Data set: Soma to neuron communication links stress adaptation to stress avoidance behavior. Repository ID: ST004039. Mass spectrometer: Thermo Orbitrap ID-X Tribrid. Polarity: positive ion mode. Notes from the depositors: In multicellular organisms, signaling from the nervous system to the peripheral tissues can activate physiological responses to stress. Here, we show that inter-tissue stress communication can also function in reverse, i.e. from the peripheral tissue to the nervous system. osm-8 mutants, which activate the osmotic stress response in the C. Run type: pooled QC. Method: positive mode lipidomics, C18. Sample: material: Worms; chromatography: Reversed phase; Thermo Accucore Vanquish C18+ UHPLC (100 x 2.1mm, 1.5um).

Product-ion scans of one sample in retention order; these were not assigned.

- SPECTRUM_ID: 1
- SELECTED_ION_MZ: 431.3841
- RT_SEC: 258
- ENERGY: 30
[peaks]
88.1117 : 999
165.9363 : 702
81.0694 : 694
59.0602 : 692
166.8223 : 678
356.1350 : 648
114.9139 : 644

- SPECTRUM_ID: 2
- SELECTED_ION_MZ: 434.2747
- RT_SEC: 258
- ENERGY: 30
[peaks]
88.1121 : 999
248.8971 : 471
54.0069 : 443
75.0741 : 435

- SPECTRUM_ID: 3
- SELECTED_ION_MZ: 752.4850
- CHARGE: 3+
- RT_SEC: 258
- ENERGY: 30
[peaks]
184.0731 : 999
752.4853 : 942
216.1227 : 387
312.7136 : 229
202.1071 : 213
485.2863 : 142
166.1588 : 108
341.2437 : 102
285.1833 : 88
574.3742 : 88
1107.7125 : 79
980.1395 : 79
982.5905 : 78
681.4509 : 77
313.2183 : 76
586.3839 : 76
541.3514 : 75
595.8899 : 75

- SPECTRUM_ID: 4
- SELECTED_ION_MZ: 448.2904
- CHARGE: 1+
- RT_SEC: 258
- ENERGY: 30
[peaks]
88.1120 : 999
219.4077 : 340
93.0235 : 290
111.4595 : 262

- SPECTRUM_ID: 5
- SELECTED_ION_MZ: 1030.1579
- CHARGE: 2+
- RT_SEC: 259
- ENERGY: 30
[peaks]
1030.1667 : 999
216.1227 : 369
184.1700 : 273
285.1812 : 204
879.5639 : 177
202.1075 : 167
298.2021 : 164
385.2736 : 161
1031.6638 : 130
166.1594 : 124
1762.1154 : 124
1877.1384 : 121
499.3005 : 109
822.5438 : 108
1592.9698 : 100
880.0784 : 94
839.0217 : 87
782.0104 : 85

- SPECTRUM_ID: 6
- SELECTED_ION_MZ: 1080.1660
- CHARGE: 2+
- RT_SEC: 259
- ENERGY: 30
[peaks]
1080.1743 : 999
184.1694 : 416
216.1228 : 359
285.1803 : 208
166.1594 : 151
202.1075 : 133
930.0814 : 103
499.3026 : 101
298.2021 : 93
284.1869 : 92
929.5698 : 89
1976.1750 : 86
1977.1776 : 83
485.2823 : 71
1030.6200 : 67
689.9305 : 64
539.3313 : 62
385.2706 : 61

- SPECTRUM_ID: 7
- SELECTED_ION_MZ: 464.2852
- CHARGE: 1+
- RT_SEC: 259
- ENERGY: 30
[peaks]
88.1118 : 999
102.1278 : 827
165.0378 : 679
252.7741 : 644
117.0795 : 641

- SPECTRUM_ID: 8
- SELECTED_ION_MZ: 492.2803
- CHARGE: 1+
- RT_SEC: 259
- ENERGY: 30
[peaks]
88.1119 : 999
329.2007 : 819
109.0736 : 808
78.9764 : 802
276.9102 : 765

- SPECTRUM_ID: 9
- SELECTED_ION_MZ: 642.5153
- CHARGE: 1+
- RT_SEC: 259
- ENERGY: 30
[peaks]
89.0601 : 999
133.0859 : 894
184.0742 : 873
158.0448 : 807
314.3195 : 583
116.8578 : 547

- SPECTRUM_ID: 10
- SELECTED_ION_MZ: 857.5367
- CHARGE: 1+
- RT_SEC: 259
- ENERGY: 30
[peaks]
184.0732 : 999
185.0764 : 79
124.9997 : 25

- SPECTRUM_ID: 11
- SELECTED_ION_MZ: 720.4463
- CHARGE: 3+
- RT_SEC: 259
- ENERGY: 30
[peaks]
184.0732 : 999
720.4462 : 708
216.1224 : 224
202.1077 : 160
476.3156 : 145
649.4103 : 118
184.1694 : 114
185.0770 : 109
375.7670 : 101
463.7672 : 83
649.0798 : 80
561.4504 : 79
325.7228 : 76
284.1855 : 73
649.7441 : 71
868.5570 : 69
582.7086 : 67
931.5688 : 65

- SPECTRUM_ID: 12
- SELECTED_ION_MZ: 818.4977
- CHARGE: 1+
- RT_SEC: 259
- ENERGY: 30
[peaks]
184.0732 : 999
86.0964 : 45
185.0769 : 42
635.4258 : 28

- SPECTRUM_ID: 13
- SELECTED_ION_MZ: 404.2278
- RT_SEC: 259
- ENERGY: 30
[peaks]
88.1118 : 999
97.0647 : 692
353.6964 : 601
362.1577 : 537

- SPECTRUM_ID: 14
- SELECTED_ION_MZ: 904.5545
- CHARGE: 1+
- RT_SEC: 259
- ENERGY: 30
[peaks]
184.0731 : 999
184.0516 : 27
721.4766 : 25
185.0783 : 24

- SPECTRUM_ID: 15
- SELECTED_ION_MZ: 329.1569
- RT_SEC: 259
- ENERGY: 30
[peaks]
123.0625 : 999
53.5143 : 726
121.6738 : 626

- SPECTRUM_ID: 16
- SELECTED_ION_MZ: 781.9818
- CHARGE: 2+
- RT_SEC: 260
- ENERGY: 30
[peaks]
781.9815 : 999
216.1228 : 920
184.0731 : 916
298.2009 : 455
674.9218 : 360
202.1071 : 339
285.1812 : 308
574.3715 : 270
533.3323 : 266
675.4222 : 240
391.7434 : 232
1265.7606 : 223
982.5821 : 222
166.1588 : 220
485.2849 : 195
284.6833 : 193
499.3010 : 176
325.7221 : 159

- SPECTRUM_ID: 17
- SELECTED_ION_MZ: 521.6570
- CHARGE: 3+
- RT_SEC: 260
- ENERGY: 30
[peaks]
216.1233 : 999
284.6826 : 656
521.6594 : 504
285.1865 : 464
391.7437 : 456
450.2841 : 401
450.6173 : 378
450.9568 : 352
202.1068 : 345
485.2874 : 303
699.4062 : 302
284.1861 : 265
291.1958 : 250
201.6042 : 217

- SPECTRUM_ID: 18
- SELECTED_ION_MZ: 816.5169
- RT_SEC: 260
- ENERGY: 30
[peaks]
184.0731 : 999
86.0961 : 37
185.0764 : 28

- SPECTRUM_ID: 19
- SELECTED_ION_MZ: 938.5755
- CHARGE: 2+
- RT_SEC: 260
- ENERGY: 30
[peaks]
938.5668 : 999
184.0733 : 662
246.1335 : 412
285.1813 : 381
328.2090 : 362
216.1228 : 327
166.1588 : 306
298.2026 : 297
202.1091 : 240
367.2621 : 212
533.3325 : 206
406.7498 : 187
1810.0375 : 154

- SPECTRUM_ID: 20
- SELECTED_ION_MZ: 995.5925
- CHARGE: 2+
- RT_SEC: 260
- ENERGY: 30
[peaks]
216.1232 : 999
995.5949 : 637
298.2016 : 353
285.1809 : 323
202.1073 : 265
166.1588 : 215
889.0288 : 182
499.3010 : 160
888.5347 : 155
1693.9897 : 138
1692.9950 : 137
889.5403 : 119
533.8362 : 117
747.4459 : 115
788.4871 : 113
1409.8073 : 104
217.1259 : 102
367.2612 : 92

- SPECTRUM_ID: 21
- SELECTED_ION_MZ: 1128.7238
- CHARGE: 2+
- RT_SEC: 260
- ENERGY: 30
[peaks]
1128.7191 : 999
166.1587 : 319
216.1231 : 282
298.2012 : 207
202.1068 : 190
285.1806 : 148
1958.2159 : 122
581.3765 : 114
423.3201 : 108
341.2401 : 102
1549.9396 : 95
706.4991 : 95
367.2597 : 91
1391.8730 : 80
485.2849 : 80
1675.0677 : 72
737.9849 : 71
284.1859 : 69

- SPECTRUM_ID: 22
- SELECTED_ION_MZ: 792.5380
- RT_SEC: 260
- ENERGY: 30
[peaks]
184.0732 : 999
86.0964 : 33
184.0516 : 27
792.5397 : 21
609.4213 : 20

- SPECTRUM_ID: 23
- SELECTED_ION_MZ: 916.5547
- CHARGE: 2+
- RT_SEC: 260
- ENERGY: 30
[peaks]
184.0733 : 999
916.5585 : 124
617.9058 : 68
618.4111 : 39
598.2987 : 39
185.0785 : 35
184.1693 : 34
724.9342 : 31
517.8610 : 31
1274.2261 : 30
285.1831 : 30
577.0742 : 28
634.4207 : 27

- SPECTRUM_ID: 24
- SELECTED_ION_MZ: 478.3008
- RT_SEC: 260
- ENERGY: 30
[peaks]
88.1121 : 999
97.0642 : 922
115.0760 : 579
123.1171 : 553
59.0604 : 516
99.0434 : 504
308.9189 : 502

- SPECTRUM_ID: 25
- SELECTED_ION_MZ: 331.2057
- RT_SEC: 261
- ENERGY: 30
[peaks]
331.2065 : 999
152.8627 : 289
234.7886 : 275
126.9107 : 274

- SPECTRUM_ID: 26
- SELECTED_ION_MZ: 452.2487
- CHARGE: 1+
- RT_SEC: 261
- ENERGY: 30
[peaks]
239.1501 : 999
133.0857 : 775
89.0594 : 661
202.1071 : 341
345.9749 : 328
123.1172 : 305

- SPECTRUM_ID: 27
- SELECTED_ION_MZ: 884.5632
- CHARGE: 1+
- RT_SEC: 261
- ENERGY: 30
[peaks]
184.0732 : 999
884.5549 : 47
185.0769 : 43
184.0518 : 31
701.4691 : 24

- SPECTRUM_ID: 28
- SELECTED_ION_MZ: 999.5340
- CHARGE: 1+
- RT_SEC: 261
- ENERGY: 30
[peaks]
166.1589 : 999
120.0572 : 930
367.2611 : 862
184.0738 : 785
963.5659 : 641
123.1177 : 472
871.0706 : 429

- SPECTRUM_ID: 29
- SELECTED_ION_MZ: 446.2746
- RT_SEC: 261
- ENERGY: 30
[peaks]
88.1120 : 999
59.0606 : 757
194.2153 : 397
184.9619 : 337

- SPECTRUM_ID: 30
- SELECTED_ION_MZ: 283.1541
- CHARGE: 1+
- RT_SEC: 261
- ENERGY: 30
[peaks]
283.1508 : 999
277.2974 : 612
247.2476 : 612
157.8361 : 576

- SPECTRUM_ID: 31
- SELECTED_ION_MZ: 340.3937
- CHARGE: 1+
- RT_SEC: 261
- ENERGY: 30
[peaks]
340.3939 : 999
177.1749 : 43
298.6939 : 35
56.0760 : 35
88.9161 : 34

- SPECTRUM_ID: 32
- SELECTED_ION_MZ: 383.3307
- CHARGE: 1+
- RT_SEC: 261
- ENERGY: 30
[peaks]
383.3307 : 999
230.0547 : 342
186.1890 : 266
294.0267 : 258

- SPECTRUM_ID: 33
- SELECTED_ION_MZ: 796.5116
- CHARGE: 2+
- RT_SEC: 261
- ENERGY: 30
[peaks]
184.0731 : 999
778.5179 : 100
779.0214 : 64
796.5083 : 61
166.1600 : 22

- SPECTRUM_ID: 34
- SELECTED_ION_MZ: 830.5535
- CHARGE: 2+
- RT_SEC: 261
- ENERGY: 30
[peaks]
184.0731 : 999
830.5521 : 103
185.0765 : 30

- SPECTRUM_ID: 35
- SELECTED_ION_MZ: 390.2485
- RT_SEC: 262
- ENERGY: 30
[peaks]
149.0236 : 999
184.0724 : 495
88.1121 : 478
75.8858 : 364
123.0797 : 348
97.0656 : 338
73.0650 : 316

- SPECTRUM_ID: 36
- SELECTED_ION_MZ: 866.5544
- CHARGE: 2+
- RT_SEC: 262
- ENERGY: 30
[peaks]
184.0731 : 999
866.5519 : 151
683.4655 : 119
807.4592 : 48
185.0775 : 27
184.0515 : 26

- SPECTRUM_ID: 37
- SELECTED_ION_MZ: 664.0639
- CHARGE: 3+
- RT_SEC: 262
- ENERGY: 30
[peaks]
184.0732 : 999
216.1235 : 180
664.0677 : 160
592.6906 : 137
551.3310 : 123
202.1075 : 102
495.2669 : 94
284.6826 : 81
607.3863 : 81
391.7455 : 72
646.3898 : 70
284.1865 : 66
285.1850 : 65
608.3931 : 62
496.2704 : 61
463.7676 : 48
185.0780 : 47
296.6914 : 44

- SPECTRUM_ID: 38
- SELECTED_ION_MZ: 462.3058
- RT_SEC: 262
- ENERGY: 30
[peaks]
88.1118 : 999
102.1277 : 657
99.0431 : 536
328.2553 : 486
59.0604 : 418
123.1171 : 416

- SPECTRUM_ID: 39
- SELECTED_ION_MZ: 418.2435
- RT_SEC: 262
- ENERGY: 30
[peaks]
88.1121 : 999
99.0433 : 574
192.0186 : 535
140.9364 : 521

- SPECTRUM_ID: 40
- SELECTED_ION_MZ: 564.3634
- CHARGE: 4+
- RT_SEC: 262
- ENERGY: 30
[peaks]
564.3627 : 999
202.1073 : 736
173.0807 : 587
184.0736 : 493
1996.5531 : 376
284.6852 : 366
1331.9663 : 363
866.9803 : 347
1527.4471 : 346
507.4632 : 345
216.1236 : 339
391.7459 : 317

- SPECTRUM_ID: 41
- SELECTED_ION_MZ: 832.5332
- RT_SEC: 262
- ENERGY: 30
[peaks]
184.0731 : 999
185.0771 : 39
216.1223 : 22
832.5429 : 21
123.1170 : 21

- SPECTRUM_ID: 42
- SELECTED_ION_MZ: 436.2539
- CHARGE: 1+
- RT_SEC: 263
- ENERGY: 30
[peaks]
149.0229 : 999
99.0439 : 950
74.0965 : 862
192.0744 : 708
290.0851 : 642

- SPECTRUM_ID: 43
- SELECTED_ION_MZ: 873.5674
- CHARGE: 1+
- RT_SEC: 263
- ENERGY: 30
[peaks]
184.0731 : 999
786.4902 : 59
185.0768 : 35
691.4541 : 33
125.0006 : 21

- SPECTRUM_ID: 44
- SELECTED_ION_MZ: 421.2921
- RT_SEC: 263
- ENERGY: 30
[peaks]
421.2889 : 999
309.1677 : 347
265.1777 : 222
59.0603 : 145
385.1964 : 121

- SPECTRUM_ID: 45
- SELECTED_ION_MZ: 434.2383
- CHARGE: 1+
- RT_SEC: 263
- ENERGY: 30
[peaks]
88.1121 : 999
109.1018 : 343
184.0717 : 335
99.0442 : 322

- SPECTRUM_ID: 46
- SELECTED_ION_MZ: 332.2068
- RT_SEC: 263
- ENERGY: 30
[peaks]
88.1116 : 999
169.0863 : 830
324.3859 : 667
230.8128 : 643
84.9906 : 567

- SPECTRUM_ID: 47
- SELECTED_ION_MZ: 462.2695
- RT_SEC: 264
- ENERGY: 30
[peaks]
88.1118 : 999
102.1282 : 456
73.9197 : 370
55.2945 : 315
85.6711 : 307

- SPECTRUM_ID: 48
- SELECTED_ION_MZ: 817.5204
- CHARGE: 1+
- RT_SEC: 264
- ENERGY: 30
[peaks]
184.0731 : 999
185.0768 : 97
86.0963 : 41

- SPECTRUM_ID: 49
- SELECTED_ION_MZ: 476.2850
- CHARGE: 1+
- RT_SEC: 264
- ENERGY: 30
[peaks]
59.0604 : 999
88.1120 : 716
97.0646 : 657
99.0441 : 612
249.9572 : 551

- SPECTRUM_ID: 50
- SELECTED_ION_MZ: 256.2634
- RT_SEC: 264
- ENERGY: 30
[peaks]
256.2633 : 999
111.0443 : 161
127.9376 : 84
60.0166 : 82

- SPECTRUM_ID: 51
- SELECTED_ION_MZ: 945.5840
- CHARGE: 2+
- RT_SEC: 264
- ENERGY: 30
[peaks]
945.5865 : 999
216.1235 : 643
298.1982 : 237
838.5253 : 202
166.1590 : 182
697.4390 : 143
1592.9723 : 142
202.1075 : 127
555.3463 : 123
1026.6165 : 118
738.4747 : 117
1593.9698 : 111
839.0257 : 110
499.2992 : 104
737.9758 : 99
543.3286 : 98
413.7572 : 86
260.1500 : 80

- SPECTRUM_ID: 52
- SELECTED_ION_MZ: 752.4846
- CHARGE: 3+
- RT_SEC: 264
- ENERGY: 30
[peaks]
184.0731 : 999
752.4871 : 239
202.1069 : 33
341.2433 : 28
184.0521 : 27
185.0753 : 26
216.1225 : 25
1088.2793 : 22
620.7363 : 22
730.9105 : 20

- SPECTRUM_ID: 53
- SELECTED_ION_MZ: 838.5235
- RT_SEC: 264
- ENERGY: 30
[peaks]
184.0731 : 999
185.0768 : 55
655.4363 : 36
838.5333 : 33
186.0774 : 27
124.9995 : 26

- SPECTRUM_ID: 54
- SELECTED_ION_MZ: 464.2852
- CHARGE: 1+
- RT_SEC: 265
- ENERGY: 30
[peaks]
111.9420 : 999
88.1120 : 998
82.9203 : 925
273.8663 : 839
109.0316 : 830

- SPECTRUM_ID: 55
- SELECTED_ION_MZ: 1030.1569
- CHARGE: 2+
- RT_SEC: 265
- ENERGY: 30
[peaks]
1030.1661 : 999
184.1692 : 584
216.1230 : 495
166.1595 : 279
285.1821 : 247
184.0734 : 143
202.1079 : 142
1031.6727 : 130
385.2676 : 122
880.5555 : 121
260.1501 : 120
1877.1461 : 117
782.4971 : 109
879.5778 : 108
823.0410 : 104
1593.9822 : 102
880.0760 : 101
1876.1841 : 97

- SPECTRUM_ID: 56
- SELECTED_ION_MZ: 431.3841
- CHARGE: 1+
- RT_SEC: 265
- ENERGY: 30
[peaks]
88.1119 : 999
59.0604 : 817
109.1019 : 620
79.9343 : 531

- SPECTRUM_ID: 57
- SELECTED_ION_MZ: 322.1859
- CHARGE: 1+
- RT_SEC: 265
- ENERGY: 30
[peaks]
68.2229 : 999
75.4804 : 994
123.6175 : 959
82.4478 : 915
53.3583 : 877
309.8600 : 859
54.9613 : 820

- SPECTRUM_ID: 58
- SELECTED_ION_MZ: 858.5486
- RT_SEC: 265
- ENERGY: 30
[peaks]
184.0732 : 999
185.0765 : 29
124.9994 : 24

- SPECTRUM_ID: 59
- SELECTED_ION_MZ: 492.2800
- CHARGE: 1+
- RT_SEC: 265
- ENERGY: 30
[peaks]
59.0604 : 999
97.0644 : 740
365.9884 : 663
78.8841 : 594
478.5596 : 591
53.0021 : 546
453.2909 : 535

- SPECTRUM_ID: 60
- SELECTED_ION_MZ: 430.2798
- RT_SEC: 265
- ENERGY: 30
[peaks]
88.1120 : 999
123.0800 : 361
69.9940 : 329
218.9305 : 325
119.9159 : 310

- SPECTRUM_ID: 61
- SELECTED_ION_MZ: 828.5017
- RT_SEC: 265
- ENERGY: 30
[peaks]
184.0731 : 999
645.4404 : 27
185.0767 : 27
792.5342 : 22
125.0003 : 22

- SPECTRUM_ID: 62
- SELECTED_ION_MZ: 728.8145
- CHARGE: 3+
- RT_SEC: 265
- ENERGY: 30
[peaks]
184.0730 : 999
728.8160 : 461
476.3164 : 148
1001.1419 : 135
1001.6398 : 113
202.1077 : 109
375.7662 : 99
617.9062 : 76
1002.1441 : 76
485.2879 : 74
868.5587 : 70
334.7281 : 65
385.2706 : 59
517.3586 : 55
284.1885 : 55
618.4089 : 53
1151.7422 : 52
285.1829 : 49

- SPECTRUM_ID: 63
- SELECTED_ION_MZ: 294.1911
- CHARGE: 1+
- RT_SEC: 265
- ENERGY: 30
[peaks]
59.0495 : 999
105.9881 : 946
76.0304 : 938
88.9020 : 906
190.9412 : 903
71.0711 : 863
78.0776 : 809

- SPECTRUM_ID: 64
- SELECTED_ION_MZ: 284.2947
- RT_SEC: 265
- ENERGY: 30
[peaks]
284.2947 : 999
199.9841 : 141
214.4946 : 135
50.6179 : 134
118.6989 : 121
63.5362 : 114
90.6293 : 100

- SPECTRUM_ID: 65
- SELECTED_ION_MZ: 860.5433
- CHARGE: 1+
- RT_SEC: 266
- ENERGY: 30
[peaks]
184.0734 : 999
185.0765 : 36
124.9996 : 25

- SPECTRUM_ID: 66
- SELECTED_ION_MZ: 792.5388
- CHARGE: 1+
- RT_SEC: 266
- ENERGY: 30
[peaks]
184.0731 : 999
86.0960 : 38
184.0517 : 32
104.1066 : 27
185.0770 : 25
84.0803 : 22

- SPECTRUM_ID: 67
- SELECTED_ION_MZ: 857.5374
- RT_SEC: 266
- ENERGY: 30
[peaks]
184.0731 : 999
185.0766 : 66
124.9995 : 21

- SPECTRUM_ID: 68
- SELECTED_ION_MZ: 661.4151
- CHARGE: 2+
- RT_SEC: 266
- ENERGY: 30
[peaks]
184.0729 : 999
661.4161 : 274
258.1698 : 159
202.1083 : 111
216.1219 : 109
339.7429 : 104
520.3973 : 100
533.8363 : 100
169.4067 : 93
336.7693 : 92
1026.2930 : 89
281.3827 : 88
166.1588 : 87
235.4322 : 83

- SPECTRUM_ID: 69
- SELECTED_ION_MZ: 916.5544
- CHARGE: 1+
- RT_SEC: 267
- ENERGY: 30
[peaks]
184.0731 : 999
634.4034 : 52
216.1261 : 30
328.0273 : 28
136.1791 : 27

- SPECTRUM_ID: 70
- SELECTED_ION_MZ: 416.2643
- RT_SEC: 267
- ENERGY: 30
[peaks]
88.1120 : 999
119.0857 : 538
253.3097 : 440
189.9380 : 349

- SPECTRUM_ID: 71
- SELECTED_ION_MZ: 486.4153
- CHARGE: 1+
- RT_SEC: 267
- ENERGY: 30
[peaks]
88.1123 : 999
59.0599 : 591
305.3354 : 559
141.1600 : 538
156.0091 : 525
62.9455 : 524
95.0854 : 524
459.3248 : 467
51.8955 : 463
309.3758 : 452

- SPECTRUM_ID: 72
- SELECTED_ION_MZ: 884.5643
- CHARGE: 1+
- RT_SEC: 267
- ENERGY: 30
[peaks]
184.0731 : 999
838.5201 : 78
884.5607 : 48
701.4731 : 23
185.0769 : 22

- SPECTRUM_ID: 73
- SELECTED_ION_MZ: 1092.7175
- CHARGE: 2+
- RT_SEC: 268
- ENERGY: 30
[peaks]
1092.7290 : 999
385.2705 : 292
1094.2203 : 170
184.1701 : 169
285.1806 : 167
2002.2821 : 161
166.1586 : 160
467.3466 : 139
1719.0924 : 132
2001.2380 : 121
1435.9093 : 112
901.0806 : 112
202.1077 : 108
1718.1057 : 91
1001.6163 : 90
800.5298 : 89
942.1248 : 87
668.4426 : 83

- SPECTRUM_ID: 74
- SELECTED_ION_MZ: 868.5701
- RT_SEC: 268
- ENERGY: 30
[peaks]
184.0731 : 999
868.5665 : 56
185.0767 : 33
